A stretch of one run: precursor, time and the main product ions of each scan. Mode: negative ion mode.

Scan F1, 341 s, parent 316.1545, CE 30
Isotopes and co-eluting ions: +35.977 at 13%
• [219.1143, 1.000]
• [97.0444, 0.666]
• [124.0435, 0.564]
• [193.1334, 0.469]
• [98.0257, 0.334]

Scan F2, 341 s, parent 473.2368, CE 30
• [443.2241, 1.000]
• [429.2162, 0.656]

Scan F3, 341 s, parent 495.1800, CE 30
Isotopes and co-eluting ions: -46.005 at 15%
• [495.1802, 1.000]
• [495.1968, 0.250]

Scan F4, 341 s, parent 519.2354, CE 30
• [519.2410, 1.000]
• [475.1712, 0.205]

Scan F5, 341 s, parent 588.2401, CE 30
• [554.1798, 1.000]
• [524.2251, 0.649]

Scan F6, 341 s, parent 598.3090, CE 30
• [554.2872, 1.000]
• [598.3178, 0.416]
• [267.1309, 0.093]

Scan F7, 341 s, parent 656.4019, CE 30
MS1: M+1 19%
• [656.4214, 1.000]
• [656.3999, 0.800]
• [656.3352, 0.360]

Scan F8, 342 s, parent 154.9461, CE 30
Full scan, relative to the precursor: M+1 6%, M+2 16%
• [59.0152, 1.000]
• [136.9417, 0.067]
• [76.9713, 0.066]

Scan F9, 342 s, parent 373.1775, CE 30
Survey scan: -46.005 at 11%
• [272.1971, 1.000]
• [73.0427, 0.647]
• [338.1382, 0.279]
• [59.0104, 0.233]

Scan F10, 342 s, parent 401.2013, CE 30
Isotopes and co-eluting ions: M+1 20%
• [59.0162, 1.000]
• [88.0398, 0.785]
• [183.1236, 0.503]

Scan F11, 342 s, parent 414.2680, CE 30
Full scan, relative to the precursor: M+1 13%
• [414.2677, 1.000]
• [370.2858, 0.685]
• [144.1158, 0.153]
• [187.1035, 0.139]
• [242.1849, 0.132]
• [130.0853, 0.106]
• [130.0945, 0.048]
• [211.1396, 0.037]
• [271.2221, 0.028]
• [116.0721, 0.018]

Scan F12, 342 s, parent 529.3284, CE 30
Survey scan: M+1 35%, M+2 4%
• [485.3167, 1.000]
• [529.3354, 0.671]
• [527.6251, 0.447]
• [485.2969, 0.286]

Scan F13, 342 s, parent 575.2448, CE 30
• [545.2405, 1.000]

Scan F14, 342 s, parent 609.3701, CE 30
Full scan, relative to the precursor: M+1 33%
• [565.3435, 1.000]
• [609.3679, 0.831]
• [419.2397, 0.344]

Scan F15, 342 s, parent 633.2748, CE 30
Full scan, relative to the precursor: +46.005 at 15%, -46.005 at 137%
• [633.2938, 1.000]

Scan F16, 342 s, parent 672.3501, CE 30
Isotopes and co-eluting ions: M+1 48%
• [672.3475, 1.000]
• [672.3812, 0.526]
• [672.4194, 0.526]
• [672.2484, 0.316]
• [672.3102, 0.316]

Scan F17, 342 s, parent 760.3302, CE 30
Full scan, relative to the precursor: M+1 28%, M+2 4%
• [760.3317, 1.000]
• [685.2932, 0.172]
• [728.3178, 0.041]

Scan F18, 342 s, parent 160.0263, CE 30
• [59.0148, 1.000]

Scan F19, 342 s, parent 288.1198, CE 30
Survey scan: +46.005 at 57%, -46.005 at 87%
• [142.0853, 1.000]
• [56.9992, 0.563]

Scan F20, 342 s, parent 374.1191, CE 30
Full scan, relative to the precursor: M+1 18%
• [145.0578, 1.000]
• [145.0660, 1.000]
• [130.0602, 0.868]
• [127.0510, 0.780]
• [330.1341, 0.503]

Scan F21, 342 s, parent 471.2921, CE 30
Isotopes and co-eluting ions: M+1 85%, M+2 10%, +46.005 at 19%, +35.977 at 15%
• [471.2916, 1.000]
• [471.3170, 0.222]

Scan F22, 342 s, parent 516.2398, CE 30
• [468.1888, 1.000]
• [472.3091, 0.603]
• [472.2161, 0.402]
• [282.1990, 0.311]
• [498.3088, 0.206]
• [486.3184, 0.204]

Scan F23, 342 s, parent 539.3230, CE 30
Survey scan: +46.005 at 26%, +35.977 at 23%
• [539.3262, 1.000]
• [382.2471, 0.047]

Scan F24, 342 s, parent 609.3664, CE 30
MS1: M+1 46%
• [565.3317, 1.000]
• [565.3591, 0.500]

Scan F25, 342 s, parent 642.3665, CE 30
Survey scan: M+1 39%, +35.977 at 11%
• [642.3724, 1.000]
• [624.3517, 0.219]

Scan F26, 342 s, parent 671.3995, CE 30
• [671.3901, 1.000]
• [627.3673, 0.967]

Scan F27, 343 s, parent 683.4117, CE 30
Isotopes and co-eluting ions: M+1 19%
• [683.3976, 1.000]
• [683.4212, 0.673]
• [683.3389, 0.075]
• [683.3707, 0.075]

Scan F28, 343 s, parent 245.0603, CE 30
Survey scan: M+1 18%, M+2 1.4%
• [138.9396, 1.000]
• [140.0688, 0.861]
• [130.0882, 0.691]
• [56.9970, 0.458]
• [109.0386, 0.380]
• [166.9779, 0.157]
• [135.0524, 0.141]
• [116.9553, 0.131]
• [46.9954, 0.083]

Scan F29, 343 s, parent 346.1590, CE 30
• [267.0966, 1.000]
• [109.0122, 0.532]
• [130.0904, 0.523]
• [179.1172, 0.409]
• [83.0254, 0.279]
• [112.0395, 0.108]

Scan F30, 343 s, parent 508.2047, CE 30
• [157.0969, 1.000]
• [508.2094, 0.400]
• [113.1086, 0.189]

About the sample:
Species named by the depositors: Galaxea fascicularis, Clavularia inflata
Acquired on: ABI Sciex 6600 TripleTOF
Method: HILIC, negative mode
Treatment: control (27 °C)
Time: 72 h
Material: whole coral holobiont
Run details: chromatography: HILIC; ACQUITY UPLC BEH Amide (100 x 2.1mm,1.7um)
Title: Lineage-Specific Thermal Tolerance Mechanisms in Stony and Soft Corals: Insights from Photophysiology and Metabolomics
